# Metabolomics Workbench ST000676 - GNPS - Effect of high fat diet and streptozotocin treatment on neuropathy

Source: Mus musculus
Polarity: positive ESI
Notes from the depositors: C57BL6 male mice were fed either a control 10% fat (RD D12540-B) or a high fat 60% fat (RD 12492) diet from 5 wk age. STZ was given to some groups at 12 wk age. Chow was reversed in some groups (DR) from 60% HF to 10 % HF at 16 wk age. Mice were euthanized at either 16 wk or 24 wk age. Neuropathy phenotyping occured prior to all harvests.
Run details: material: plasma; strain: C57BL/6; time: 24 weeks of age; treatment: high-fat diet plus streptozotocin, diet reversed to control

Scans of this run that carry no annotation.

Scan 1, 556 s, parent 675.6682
640.628	999
360.351	305
642.668	150
675.665	90
658.639	71
642.288	56
638.589	29
642.090	22
281.284	19
641.687	14

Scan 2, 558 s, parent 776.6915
776.691	999
640.630	679
675.663	270
759.722	112
88.112	95
119.027	57
360.357	56
680.622	43
658.643	38
758.565	26
369.350	23
118.086	22
716.465	16
741.732	15
758.527	14
102.092	12
118.970	9
716.447	8
716.539	8
716.574	8
369.372	8
521.458	8

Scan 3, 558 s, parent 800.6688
800.675	999
740.633	205
392.285	108
680.626	96
477.389	65
545.455	63
393.292	63
391.284	53
184.073	51
583.475	33
149.021	30
640.630	27
782.564	26
696.578	26
682.616	22
747.556	21
741.617	19
759.572	18
257.207	18
782.592	17
782.725	16
279.158	16

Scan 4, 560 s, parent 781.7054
680.621	999
746.630	30
722.485	18
641.628	13
598.485	13

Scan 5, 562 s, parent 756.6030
756.606	999
696.586	252
337.242	116
184.072	21
397.294	21
458.314	9
416.298	6
416.313	6
754.194	5

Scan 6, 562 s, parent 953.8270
640.629	999
675.666	524
279.160	295
360.352	69
205.086	68
149.023	51
658.641	45
846.548	27
429.365	26
296.188	21
578.524	18
906.647	17
891.628	15
640.308	14
888.632	13
59.062	11

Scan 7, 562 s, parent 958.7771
680.622	999
958.779	579
301.141	271
663.452	19

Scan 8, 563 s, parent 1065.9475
391.284	999
640.629	679
1065.942	657
675.666	357
1048.878	181
641.585	118
149.022	81
310.310	64
279.155	56
408.313	49
658.639	40
360.350	28
261.147	26
167.032	26
282.277	15
639.633	11
1005.539	11
680.624	11
392.296	11

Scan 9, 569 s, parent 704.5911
369.352	999
687.571	614
704.588	595
319.227	297
301.219	39
161.132	24
663.569	19
147.117	17
135.116	16
189.163	15
287.273	15
175.149	15
243.212	14
259.241	12
257.228	12
385.351	12
203.178	12
149.131	10

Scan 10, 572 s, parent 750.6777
750.678	999
88.112	282
733.779	24
715.605	13

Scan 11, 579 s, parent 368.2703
88.112	999
368.270	605
89.115	470
90.117	62
323.314	51
199.966	36
302.151	33
266.981	29
102.090	27
350.324	12

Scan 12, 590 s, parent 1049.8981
1049.904	999
1031.906	103
184.072	72
771.635	16
769.657	12
936.589	9
936.528	8
683.441	6
989.781	6
771.671	5

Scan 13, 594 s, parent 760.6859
760.679	999
184.073	796
533.455	266
503.412	216
531.442	189
313.275	169
311.257	85
283.230	75
505.460	72
743.655	57
505.429	46
758.161	44
203.180	41
519.490	37
559.467	34
487.417	32
212.229	30
193.194	29
185.073	29

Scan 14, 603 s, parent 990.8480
990.843	999
88.112	116
601.522	87
973.777	15
603.530	9
693.548	7
691.531	7
955.810	7
649.497	7
987.652	6
973.817	5
669.573	5
88.074	5

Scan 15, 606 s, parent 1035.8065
1035.812	999
977.756	117
975.752	104
975.711	94
950.737	75
953.753	55
877.719	54
59.062	22
977.703	21
901.764	18
925.720	15
901.734	14
991.726	14
876.722	14
1018.885	11
991.694	11
1002.831	9
621.509	8
599.502	8
991.790	8
986.804	8
715.521	8

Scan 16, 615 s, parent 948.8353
931.777	999
601.520	928
649.520	844
651.537	766
575.505	292
599.505	188
677.551	164
627.531	151
339.288	106
625.519	101
313.253	101
913.762	97
603.530	95
945.767	80
653.551	79
602.522	77
573.487	72
337.274	62
675.534	40
295.244	38
623.505	36
311.251	30

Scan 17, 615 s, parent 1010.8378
1010.836	999
429.374	626
928.749	466
445.366	150
430.378	44
102.127	22
88.113	16
852.710	16
927.748	14
891.862	13
927.710	11
923.720	11
665.562	10
447.385	9
165.089	9
925.739	8
904.752	8
403.374	7
923.781	7
905.703	7

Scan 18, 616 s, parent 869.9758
782.558	999
782.589	628
184.071	321
575.489	300
577.500	200
783.592	175
599.527	153
573.486	150
549.517	146
852.685	122
811.655	119
264.257	102
588.582	101
811.635	89
233.186	64
811.573	59
603.535	51
549.488	49

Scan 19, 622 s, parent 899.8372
882.765	999
600.508	983
602.523	753
599.504	604
604.539	578
576.508	561
578.524	481
626.523	466
601.520	429
575.504	345
603.536	304
577.520	294
625.520	217
628.539	214
864.755	169
627.536	97
339.289	95
896.920	73
550.492	65
340.292	60
574.493	55
261.221	54

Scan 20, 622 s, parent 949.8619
604.538	999
603.534	837
650.523	684
932.781	625
649.520	461
602.523	156
311.237	148
339.289	142
601.519	93
946.772	90
312.241	85
293.226	81
340.293	80
628.539	71
914.769	69
265.252	67
626.524	66
652.538	60
294.229	48
627.534	36
625.519	33
648.504	31

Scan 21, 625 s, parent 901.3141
601.520	999
602.524	734
579.528	629
578.523	561
901.323	435
603.535	401
604.539	310
884.774	296
577.519	291
627.525	243
883.770	241
580.531	177
626.525	124
596.859	107
600.508	107
576.508	105
628.538	95
612.884	81
597.873	76
575.504	61
288.240	53
287.237	52

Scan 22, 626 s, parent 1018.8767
1018.885	999
88.113	101
854.728	86
1001.730	57
1001.684	50
958.760	37
880.735	32
958.726	27
854.762	24
918.387	23
918.341	19
958.799	18
550.481	15
879.749	10
578.549	9
614.907	9
576.501	8
162.096	8
613.894	7
604.565	7
677.455	6
1015.562	6

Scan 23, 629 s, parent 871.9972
369.348	999
599.491	757
784.586	508
575.497	406
600.506	385
575.523	335
264.268	275
576.513	261
573.493	261
602.526	237
601.512	237
572.472	231
854.721	212
855.765	212
784.620	203
573.466	174
574.484	174
854.764	141
784.553	135
599.519	59
598.495	59

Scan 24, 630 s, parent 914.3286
914.328	999
610.874	575
609.867	532
611.880	477
612.886	316
613.893	144
608.861	72
614.894	24
911.411	17

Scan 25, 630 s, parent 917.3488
917.347	999
612.885	910
613.892	709
611.881	258
614.897	182
914.419	39
610.875	17
615.899	16
610.932	16

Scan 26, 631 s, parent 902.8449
603.525	999
602.521	947
605.540	654
604.537	624
885.782	587
601.518	467
629.544	224
577.516	152
628.539	144
578.523	134
579.526	133
867.772	98
576.506	74
899.923	60
631.555	56
600.506	45
575.498	45
630.556	39
627.534	38
340.292	38
265.251	32
263.236	29

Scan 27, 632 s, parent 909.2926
909.297	999
606.855	126
605.842	120
608.858	91
607.854	85
604.832	83
609.868	65
905.754	57
610.881	25
611.884	18
627.536	16
611.859	16
612.888	15
604.864	10
625.517	10
610.860	10
905.874	9
610.906	8
613.886	8
603.517	7
602.539	7
603.832	7

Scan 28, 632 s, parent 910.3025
910.305	999
606.844	203
607.853	158
605.841	121
608.860	114
609.863	109
610.867	68
611.881	58
612.886	18
613.894	12
627.537	11
863.598	8
612.860	7
628.540	7
604.834	7
604.546	5

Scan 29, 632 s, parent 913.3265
913.323	999
609.869	259
608.862	235
610.874	220
611.882	160
612.888	99
613.894	40
607.853	25
591.536	9
894.857	8
592.542	7
614.891	6

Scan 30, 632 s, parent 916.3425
916.342	999
611.880	540
612.887	515
613.893	230
610.874	70
614.895	27
913.411	11
609.871	6

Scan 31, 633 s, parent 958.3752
958.373	999
88.112	42
59.063	40
956.801	28
102.128	20
955.753	16
627.547	14
675.532	13
605.523	11

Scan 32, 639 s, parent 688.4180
369.353	999
280.160	69
393.293	64
147.116	47
179.178	46
295.228	39
273.257	30
279.160	23
125.129	21
161.125	20
219.219	20
102.129	19
161.135	17
135.116	16
233.221	14
203.175	13
189.170	13

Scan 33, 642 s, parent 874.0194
602.515	999
601.519	970
576.504	856
575.514	771
600.501	686
573.479	658
577.522	603
574.496	527
786.608	365
576.538	308
856.749	233
856.797	190
575.486	169
603.570	142
574.439	139
574.513	139
599.516	137
604.550	107
577.550	104
263.240	70
574.474	69
550.467	68

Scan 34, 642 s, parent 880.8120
880.816	999
580.529	181
579.524	147
581.532	105
606.546	105
605.544	75
607.552	66
578.524	55
604.544	26
863.804	11
577.511	10

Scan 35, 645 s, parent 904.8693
605.543	999
604.540	901
603.536	386
887.802	135
631.559	126
607.557	118
579.526	111
606.554	106
578.524	101
630.557	97
602.523	95
577.515	85
576.505	56
633.577	28
601.518	26
629.552	25
901.936	24
575.506	23
632.571	18
869.784	18
265.251	17
340.295	14

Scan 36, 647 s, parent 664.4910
369.353	999
629.521	129
552.330	119
495.268	117
608.412	108
647.522	101
161.134	81
608.393	70
496.272	59
646.569	45
647.573	34
257.225	28
440.220	28
629.555	28
607.392	22
243.222	21
124.971	20
215.183	13

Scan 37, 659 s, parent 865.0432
564.546	999
565.546	969
563.539	345
847.814	307
591.557	286
566.559	217
590.561	201
567.561	194
604.536	128
605.545	105
592.579	105
579.534	74
577.518	72
576.509	72
593.589	66
589.546	50
579.562	33
265.257	31
579.507	29
562.523	28
862.030	28
578.527	26

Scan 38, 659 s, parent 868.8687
581.541	999
580.539	971
579.535	422
866.054	22
253.252	15
254.256	13
578.691	11

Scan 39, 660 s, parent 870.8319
870.830	999
582.544	324
581.541	260
583.546	213
580.538	97
579.537	21
599.499	6
783.575	6

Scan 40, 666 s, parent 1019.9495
937.825	999
1019.949	476
369.352	111

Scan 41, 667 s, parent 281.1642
151.028	999
150.026	831
149.023	609
281.165	236
207.091	170
206.088	82
121.028	38
205.086	33
122.029	32
123.034	29
93.034	13
94.039	12

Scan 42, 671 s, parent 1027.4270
1027.436	999
634.934	782
760.019	125
635.935	79
633.926	77
635.966	21
969.817	21
902.345	16
632.930	16
534.866	13
760.071	13
901.327	10
642.518	10
967.436	9

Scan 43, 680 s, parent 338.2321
59.062	999
60.084	501
321.314	264
60.065	217
321.266	208
149.026	151
256.261	147
205.085	145
88.112	145
195.004	67
187.999	66
270.002	63
279.149	62
83.087	62
218.938	57
135.114	56
121.105	53
69.073	48
303.307	34
102.127	29
153.041	24
254.984	15

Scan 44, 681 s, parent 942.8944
645.617	999
925.859	716
643.602	587
647.631	542
619.606	263
601.525	212
599.502	170
369.353	150
641.593	149
669.629	122
627.540	73
615.574	71
669.599	70
671.633	60
573.472	56
820.869	51
882.577	46
617.598	39
557.434	35
882.724	33
882.896	33
619.643	30

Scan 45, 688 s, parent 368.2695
88.112	999
368.269	539
89.115	457
90.118	67
199.965	34
323.311	26
351.217	18
351.241	17
302.148	17
102.090	17
333.974	14
266.982	12
88.075	10

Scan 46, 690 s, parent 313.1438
149.022	999
91.054	879
313.142	654
269.033	370
205.086	327
105.028	239
226.986	112
187.030	87
239.067	75
296.186	60
263.237	43
230.936	39
244.956	38
144.983	38
226.159	31
253.009	30
62.985	29
165.127	28
104.990	28
212.087	27
170.121	27
253.191	24

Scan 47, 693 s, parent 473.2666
473.272	999
413.258	245
59.062	233
368.918	188
301.142	170
88.115	150
394.894	146
414.264	124
102.127	86
438.936	77
413.277	75
128.955	69
195.032	68
264.920	60
195.015	51
226.989	18
82.948	11

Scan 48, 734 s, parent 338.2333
59.062	999
60.082	304
60.064	143
149.022	91
279.157	72
321.316	64
88.112	46
303.302	39
256.264	35
205.084	32
195.004	27
321.260	17
280.098	15
269.998	15
255.151	15
233.971	15
278.946	14
277.954	14
104.991	13
69.072	12
255.986	12
187.991	11
